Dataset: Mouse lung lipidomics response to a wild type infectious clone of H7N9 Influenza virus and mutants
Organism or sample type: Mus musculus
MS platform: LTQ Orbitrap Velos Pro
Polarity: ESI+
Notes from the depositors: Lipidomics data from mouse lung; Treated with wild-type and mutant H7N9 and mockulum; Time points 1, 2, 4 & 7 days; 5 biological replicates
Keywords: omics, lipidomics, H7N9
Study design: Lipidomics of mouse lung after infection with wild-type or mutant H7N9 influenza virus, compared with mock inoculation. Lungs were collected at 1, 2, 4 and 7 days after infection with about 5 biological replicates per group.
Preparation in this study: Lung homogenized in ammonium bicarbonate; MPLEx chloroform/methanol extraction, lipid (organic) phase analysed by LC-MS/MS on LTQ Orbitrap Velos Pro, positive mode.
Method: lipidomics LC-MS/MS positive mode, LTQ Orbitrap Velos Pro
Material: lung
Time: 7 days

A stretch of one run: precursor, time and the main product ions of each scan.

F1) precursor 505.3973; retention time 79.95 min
[496.8811,0.097]; [488.5277,0.315]; [487.5162,1.000]; [486.5480,0.103]; [477.4426,0.047]; [470.5086,0.050]; [464.6602,0.068]; [460.3434,0.049]; [459.5180,0.123]; [457.3567,0.084]; [447.1661,0.180]; [445.3870,0.190]; [443.3819,0.047]; [442.5388,0.042]; [433.3989,0.044]; [429.2834,0.101]; [420.8757,0.064]; [411.2874,0.045]; [363.3439,0.045]; [361.4461,0.042]; [343.3747,0.045]; [323.1801,0.050]; [291.3515,0.065]; [281.1992,0.064]; [269.1902,0.054]; [256.1812,0.048]; [197.1526,0.062]

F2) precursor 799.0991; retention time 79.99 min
[740.5594,0.050]; [739.5522,0.140]; [679.2608,0.043]; [617.1714,0.043]; [593.5810,0.101]; [429.0645,0.392]; [428.0641,0.059]; [427.0609,0.078]; [314.9227,0.098]; [238.7509,0.043]; [185.0770,0.085]; [184.0722,1.000]; [164.0080,0.091]; [162.1080,0.042]; [146.9812,0.184]; [146.9097,0.041]; [100.1119,0.150]

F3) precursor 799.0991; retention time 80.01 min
[790.8372,0.054]; [781.7612,0.561]; [780.7126,0.377]; [763.6820,0.093]; [756.5712,0.069]; [755.6744,0.308]; [752.9558,0.054]; [740.6737,0.531]; [739.6028,1.000]; [738.6881,0.078]; [737.0135,0.066]; [735.5839,0.053]; [724.6404,0.049]; [711.7716,0.066]; [710.6705,0.061]; [705.6808,0.068]; [701.6688,0.051]; [675.6534,0.052]; [668.5215,0.078]; [667.4574,0.048]; [658.7888,0.053]; [657.6190,0.174]; [617.2401,0.102]; [615.7726,0.050]; [605.3632,0.074]; [603.6484,0.051]; [571.6714,0.057]; [553.6993,0.072]; [539.4349,0.086]; [515.1656,0.063]; [496.2068,0.068]; [483.2980,0.052]; [471.1842,0.068]; [429.2096,0.061]; [411.1035,0.081]; [184.0156,0.319]

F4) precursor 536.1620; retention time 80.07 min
[476.8685,0.084]; [417.8548,0.078]; [415.0348,0.433]; [359.0272,0.179]; [344.9748,0.232]; [341.0167,0.092]; [326.9641,0.062]; [299.0604,1.000]; [281.0499,0.789]; [239.0933,0.069]; [223.0623,0.105]; [221.0831,0.110]; [167.0546,0.132]; [149.0441,0.515]; [100.1118,0.078]

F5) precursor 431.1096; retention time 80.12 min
[361.0237,0.061]; [320.9177,0.064]; [316.9243,0.072]; [210.9491,0.163]; [208.9519,0.326]; [98.9838,1.000]

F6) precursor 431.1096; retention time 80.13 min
[414.2667,0.043]; [413.2757,0.252]; [412.3502,0.055]; [395.3416,0.044]; [385.2458,0.041]; [371.1207,0.091]; [343.0139,0.161]; [321.9374,0.060]; [320.8961,1.000]; [319.9617,0.041]; [318.8642,0.492]; [237.0331,0.575]; [210.9637,0.048]; [208.9371,0.116]

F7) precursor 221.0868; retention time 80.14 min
[221.0867,1.000]; [179.0403,0.115]; [161.0298,0.352]; [160.9261,0.027]; [132.9987,0.029]; [118.9832,0.457]; [116.9676,0.034]; [104.9676,0.046]; [102.9520,0.019]

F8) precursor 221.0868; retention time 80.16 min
[204.0740,0.107]; [203.1807,1.000]; [180.0471,0.054]; [179.1132,0.174]; [175.1651,0.207]; [165.1397,0.082]; [164.1124,0.064]; [163.1216,0.199]; [161.8595,0.080]; [161.0280,0.398]; [151.1847,0.060]; [137.0731,0.111]; [125.1177,0.054]; [123.1373,0.068]; [111.1237,0.090]

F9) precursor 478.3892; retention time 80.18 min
[461.3201,0.102]; [460.3926,0.322]; [433.3270,1.000]; [418.4705,0.046]

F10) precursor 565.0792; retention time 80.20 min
[548.4041,0.270]; [547.4724,1.000]; [546.5433,0.497]; [529.6216,0.073]; [522.4832,0.055]; [521.5040,0.059]; [520.5117,0.044]; [519.5220,0.097]; [507.4218,0.157]; [506.4286,0.043]; [505.4165,0.341]; [504.5403,0.090]; [503.4975,0.077]; [491.7591,0.044]; [491.1358,0.053]; [477.1243,0.099]; [463.4781,0.064]; [449.3502,0.057]; [448.6693,0.046]; [443.2365,0.043]; [435.2134,0.065]; [407.3078,0.058]; [403.1961,0.086]; [391.2585,0.048]; [371.0377,0.893]; [361.3560,0.050]; [327.3666,0.062]; [310.2512,0.065]; [309.2385,0.148]; [299.2870,0.069]; [298.3714,0.064]; [293.1385,0.052]; [281.3259,0.139]; [267.2528,0.093]; [255.2122,0.060]; [251.1961,0.057]

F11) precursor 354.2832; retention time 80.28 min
[337.2514,0.299]; [336.3952,0.079]; [175.0457,0.670]; [103.0613,1.000]

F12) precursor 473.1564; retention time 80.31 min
[417.2169,0.104]; [361.1547,0.078]; [267.1179,0.043]; [237.0818,0.387]; [195.0349,1.000]; [116.9675,0.194]; [103.0747,0.108]

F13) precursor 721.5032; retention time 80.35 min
[185.0764,0.119]; [184.0722,1.000]; [123.0408,0.045]; [100.1118,0.054]

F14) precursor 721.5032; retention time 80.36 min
[704.5643,0.446]; [703.7019,1.000]; [702.7479,0.272]; [693.7242,0.097]; [685.6443,0.099]; [665.5258,0.218]; [663.5514,0.365]; [662.5658,0.115]; [661.5024,0.752]; [647.4583,0.184]; [645.4291,0.120]; [633.5587,0.270]; [631.4666,0.092]; [623.5981,0.201]; [621.5807,0.091]; [609.5035,0.117]; [601.5415,0.122]; [597.5928,0.107]; [591.4355,0.285]; [589.5536,0.093]; [575.6736,0.111]; [565.4810,0.102]; [559.2711,0.111]; [535.4188,0.120]; [533.5306,0.094]; [531.4820,0.142]; [517.4053,0.252]; [475.3924,0.092]; [467.2017,0.092]; [441.3152,0.121]; [387.3503,0.109]; [369.1984,0.093]; [361.1641,0.091]; [313.2220,0.093]; [184.9093,0.140]; [183.9810,0.525]

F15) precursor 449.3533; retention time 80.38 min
[433.2997,0.045]; [431.3933,0.817]; [430.7589,0.067]; [413.4116,0.088]; [391.3874,0.107]; [389.3684,0.235]; [361.3772,0.087]; [349.0929,0.057]; [335.3261,0.049]; [321.1106,0.045]; [319.2224,0.047]; [309.2266,0.342]; [308.2086,0.262]; [307.3264,0.104]; [305.3305,0.055]; [291.1763,0.957]; [290.1607,1.000]; [289.1441,0.437]; [277.3468,0.044]; [150.0059,0.044]; [149.0083,0.060]; [143.1129,0.181]; [142.0798,0.662]; [141.0858,0.846]; [123.0834,0.045]; [99.0999,0.192]

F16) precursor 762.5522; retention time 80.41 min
[744.7268,0.072]; [664.2628,0.041]; [663.4670,1.000]; [607.4127,0.074]; [577.5708,0.040]; [184.0021,0.412]

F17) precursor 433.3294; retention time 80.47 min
[416.3454,0.091]; [415.3618,0.207]; [414.3880,0.050]; [373.1396,0.063]; [323.0121,0.391]; [320.9148,0.430]; [318.9509,0.061]; [307.1691,0.269]; [293.1424,0.245]; [289.1785,0.971]; [275.0963,1.000]; [210.9621,0.058]; [209.0191,0.043]; [149.0098,0.214]; [141.0583,0.666]; [127.0958,0.615]; [99.0669,0.162]; [85.1212,0.282]

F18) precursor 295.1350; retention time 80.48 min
[278.0354,0.081]; [277.1272,0.893]; [259.2468,0.140]; [253.2199,0.066]; [249.1739,0.058]; [238.0403,0.044]; [237.0480,1.000]; [235.1570,0.147]; [221.1368,0.068]; [211.1240,0.051]; [206.9945,0.066]; [181.1362,0.043]; [179.1060,0.055]; [149.1631,0.084]; [137.1284,0.043]; [123.0584,0.079]

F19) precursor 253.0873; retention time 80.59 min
[211.0297,0.211]; [195.0349,0.070]; [168.9831,1.000]; [150.9726,0.043]; [132.9623,0.178]; [126.9366,0.130]; [116.9676,0.063]; [108.9261,0.541]; [100.1117,0.058]

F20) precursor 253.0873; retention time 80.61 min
[235.1214,0.697]; [217.1905,0.156]; [210.9834,1.000]; [210.2682,0.045]; [207.1250,0.046]; [197.0575,0.046]; [195.0533,0.273]; [192.9773,0.220]; [169.0031,0.093]; [123.0964,0.054]

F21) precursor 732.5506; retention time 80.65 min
[715.6638,0.120]; [714.8073,0.138]; [672.6149,0.048]; [184.0462,1.000]

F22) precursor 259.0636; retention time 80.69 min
[242.0975,0.806]; [241.1821,1.000]; [240.1955,0.235]; [227.2555,0.249]; [223.2068,0.151]; [217.8203,0.086]; [217.1073,0.602]; [215.2240,0.230]; [213.1696,0.289]; [212.0987,0.106]; [205.2576,0.073]; [203.1282,0.167]; [201.0457,0.165]; [199.8882,0.041]; [199.1819,0.406]; [198.1006,0.067]; [197.2493,0.056]; [189.2075,0.111]; [185.1318,0.179]; [183.1887,0.067]; [181.1559,0.124]; [177.1654,0.041]; [175.2038,0.092]; [173.2147,0.080]; [163.0981,0.081]; [157.0094,0.562]; [151.0003,0.054]; [140.0856,0.071]; [124.1115,0.091]; [109.1207,0.043]

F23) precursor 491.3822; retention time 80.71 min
[482.7408,0.041]; [474.3351,0.189]; [473.3271,1.000]; [455.3437,0.136]; [450.0372,0.127]; [447.4407,0.047]; [446.4603,0.043]; [445.4676,0.052]; [435.2625,0.097]; [433.3580,0.142]; [432.3878,0.065]; [431.2582,0.262]; [417.3816,0.064]; [403.3603,0.125]; [392.2380,0.108]; [391.2727,0.061]; [333.2115,0.053]; [195.0034,0.044]

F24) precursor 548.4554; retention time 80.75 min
[531.3603,0.343]; [530.4293,1.000]; [529.5104,0.066]; [514.2868,0.054]; [513.2488,0.091]; [512.3953,0.113]; [506.4277,0.050]; [505.4582,0.066]; [504.5467,0.048]; [503.3552,0.097]; [502.5264,0.066]; [493.3282,0.060]; [491.1995,0.106]; [490.2799,0.096]; [489.4797,0.055]; [488.3744,0.155]; [486.4844,0.067]; [475.4073,0.143]; [474.5145,0.064]; [473.2869,0.040]; [460.4990,0.047]; [449.3680,0.384]; [448.3125,0.159]; [447.2043,0.041]; [444.3328,0.045]; [418.2709,0.130]; [417.3368,0.083]; [407.2886,0.047]; [401.7240,0.081]; [362.3295,0.045]; [343.2329,0.047]; [341.2729,0.055]; [306.1636,0.061]; [305.0724,0.099]

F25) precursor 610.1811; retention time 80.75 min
[418.9931,0.145]; [415.0335,0.052]; [400.9829,0.260]; [355.0679,0.860]; [344.9737,0.163]; [299.0602,0.471]; [285.0081,1.000]; [283.2616,0.249]; [281.0496,0.313]; [268.9776,0.044]; [266.9973,0.134]; [255.2305,0.044]; [239.0934,0.249]; [225.0415,0.074]; [221.0830,0.554]; [167.0545,0.093]; [149.0440,0.484]; [100.1117,0.077]

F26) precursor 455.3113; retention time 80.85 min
[455.3046,1.000]; [446.8673,0.026]; [438.2762,0.098]; [437.2397,0.362]; [423.2617,0.017]; [419.2737,0.034]; [410.3929,0.017]; [399.2397,0.028]; [398.3499,0.015]; [397.2954,0.064]; [395.2299,0.107]; [381.2376,0.061]; [367.2754,0.034]; [356.1301,0.030]; [329.1676,0.052]; [327.0076,0.016]; [325.1479,0.064]; [323.1209,0.042]; [315.1395,0.059]; [309.0613,0.024]; [307.1556,0.021]; [283.0842,0.021]; [281.1252,0.021]; [269.1366,0.020]; [267.1301,0.033]; [265.1262,0.025]; [261.1381,0.026]; [236.9856,0.017]; [208.9873,0.038]; [181.0296,0.034]; [123.0659,0.016]

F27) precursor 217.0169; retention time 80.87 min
[199.9006,0.235]; [199.0374,0.656]; [198.2115,0.087]; [189.1280,0.109]; [185.1546,0.154]; [176.0178,0.510]; [174.9575,0.212]; [172.9973,0.571]; [161.1090,0.066]; [159.1763,0.076]; [158.0080,0.297]; [157.1586,1.000]; [155.1110,0.324]; [147.1137,0.050]; [145.0457,0.050]; [135.0262,0.045]; [113.9396,0.040]; [95.1156,0.042]

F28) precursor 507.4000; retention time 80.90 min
[490.3049,0.091]; [489.3783,0.972]; [471.4920,0.133]; [463.2684,0.055]; [462.3897,1.000]; [461.4850,0.191]; [450.0656,0.192]; [449.4220,0.134]; [448.4115,0.125]; [447.4039,0.199]; [445.4981,0.068]; [433.3702,0.080]; [419.4457,0.064]; [389.2148,0.041]

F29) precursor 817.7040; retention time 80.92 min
[800.8105,0.084]; [799.8414,0.336]; [799.1014,0.088]; [758.8230,0.046]; [757.6210,0.112]; [687.4424,0.054]; [677.6606,0.047]; [632.6956,0.065]; [185.0299,0.151]; [184.0222,1.000]

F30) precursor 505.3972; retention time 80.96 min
[497.3707,0.083]; [489.0299,0.047]; [488.4110,0.173]; [487.4297,1.000]; [486.5891,0.053]; [469.5698,0.133]; [463.4174,0.049]; [460.4304,0.061]; [447.3255,0.141]; [445.4207,0.283]; [444.3465,0.060]; [443.4808,0.060]; [433.6633,0.040]; [431.3541,0.104]; [430.3976,0.040]; [420.1897,0.055]; [418.1952,0.041]; [417.3505,0.163]; [413.2400,0.046]; [407.4475,0.043]; [406.5005,0.053]; [405.3338,0.066]; [359.2884,0.078]; [329.4045,0.044]; [309.0692,0.050]; [283.0635,0.056]; [174.1161,0.046]; [127.9992,0.040]

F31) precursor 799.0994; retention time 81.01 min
[740.5532,0.093]; [739.5588,0.198]; [716.2948,0.056]; [657.5163,0.084]; [629.5925,0.065]; [593.5840,0.208]; [500.5239,0.068]; [477.8851,0.054]; [469.4525,0.065]; [429.0645,0.552]; [428.0598,0.066]; [427.0617,0.100]; [386.3630,0.065]; [384.1412,0.056]; [381.0990,0.065]; [365.9142,0.065]; [349.9886,0.059]; [314.9218,0.166]; [293.1097,0.055]; [269.8810,0.054]; [260.1565,0.064]; [255.2340,0.064]; [245.0620,0.063]; [234.8765,0.053]; [184.0723,1.000]; [146.9808,0.249]; [146.9630,0.062]; [131.1703,0.051]; [100.1114,0.165]

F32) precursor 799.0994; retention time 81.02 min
[782.7557,0.051]; [781.7852,0.467]; [780.8983,0.284]; [763.9185,0.099]; [756.5334,0.080]; [755.3756,0.248]; [752.9408,0.042]; [741.7046,0.080]; [740.6882,0.388]; [739.6124,1.000]; [738.8562,0.148]; [723.7166,0.041]; [711.7245,0.078]; [710.8737,0.047]; [700.4901,0.046]; [699.5861,0.043]; [681.6553,0.040]; [675.6620,0.056]; [658.7507,0.062]; [657.6511,0.187]; [655.6482,0.052]; [617.2223,0.058]; [605.3271,0.070]; [604.5835,0.070]; [586.6633,0.058]; [553.4825,0.060]; [547.4870,0.050]; [525.5106,0.081]; [495.4758,0.045]; [479.5020,0.051]; [429.1056,0.061]; [195.1401,0.041]; [184.0753,0.187]

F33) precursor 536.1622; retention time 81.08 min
[476.8683,0.119]; [417.8552,0.103]; [415.0347,0.444]; [359.0269,0.168]; [344.9746,0.234]; [341.0163,0.101]; [326.9637,0.058]; [299.0604,1.000]; [281.0498,0.780]; [239.0937,0.065]; [223.0622,0.118]; [221.0832,0.122]; [167.0545,0.134]; [149.0441,0.598]; [100.1118,0.074]

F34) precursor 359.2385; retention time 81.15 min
[343.2396,0.040]; [342.2423,0.325]; [341.2837,1.000]; [331.2740,0.080]; [323.2020,0.099]; [317.1732,0.097]; [315.2454,0.044]; [314.2042,0.081]; [313.2361,0.064]; [303.2245,0.071]; [299.0662,0.205]; [295.1652,0.053]; [285.1811,0.067]; [281.2698,0.052]; [271.1548,0.186]; [256.1796,0.048]; [255.1473,0.077]; [253.0901,0.052]; [239.1321,0.042]; [235.1372,0.041]; [229.1447,0.041]; [227.1270,0.041]; [225.1552,0.048]; [213.0649,0.051]; [211.0936,0.069]; [203.2279,0.053]; [197.0378,0.056]; [191.1909,0.099]; [182.9893,0.045]; [169.1400,0.045]; [122.9652,0.083]

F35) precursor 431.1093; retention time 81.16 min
[361.0244,0.055]; [320.9177,0.068]; [316.9239,0.075]; [210.9489,0.178]; [208.9518,0.397]; [98.9837,1.000]

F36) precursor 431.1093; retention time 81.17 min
[414.3169,0.055]; [413.3087,0.268]; [412.3222,0.063]; [371.1092,0.070]; [342.9910,0.151]; [321.6832,0.055]; [320.8799,1.000]; [319.8727,0.045]; [318.8833,0.450]; [311.2497,0.047]; [237.0164,0.651]; [210.9369,0.072]; [208.8924,0.126]

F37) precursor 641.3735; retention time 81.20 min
[624.6382,0.319]; [623.6014,1.000]; [622.7287,0.399]; [609.5238,0.126]; [606.5611,0.133]; [593.4763,0.098]; [583.5177,0.381]; [581.3944,0.631]; [567.3923,0.295]; [553.5061,0.142]; [530.9722,0.094]; [525.3899,0.160]; [511.2801,0.152]; [481.3043,0.099]; [469.3939,0.176]; [459.3487,0.178]; [451.3581,0.164]; [447.2902,0.121]; [431.1963,0.109]; [427.1539,0.140]; [407.2905,0.093]; [405.3621,0.110]; [369.1891,0.110]; [359.2683,0.092]; [345.2430,0.109]; [323.1962,0.156]; [319.2528,0.095]; [313.3193,0.101]; [312.2968,0.122]; [311.2048,0.177]; [284.3069,0.178]; [283.2576,0.392]; [267.3147,0.096]; [255.2591,0.128]; [237.2454,0.113]; [194.9955,0.465]

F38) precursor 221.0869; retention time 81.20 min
[221.0868,1.000]; [179.0404,0.084]; [161.0298,0.295]; [160.9259,0.022]; [132.9988,0.022]; [118.9832,0.310]; [116.9675,0.023]; [104.9676,0.031]; [102.9520,0.013]

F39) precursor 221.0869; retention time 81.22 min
[204.0749,0.109]; [203.0805,1.000]; [193.1293,0.058]; [189.0846,0.043]; [179.0311,0.250]; [177.1523,0.043]; [175.1748,0.101]; [165.0416,0.294]; [163.9643,0.045]; [163.0237,0.161]; [161.0271,0.377]; [151.0767,0.040]; [137.0458,0.065]; [133.0933,0.044]; [118.9549,0.044]; [111.1109,0.049]

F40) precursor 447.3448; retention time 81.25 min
[307.2035,0.318]; [289.0840,1.000]; [148.9993,0.054]; [141.1034,0.706]; [99.1057,0.155]
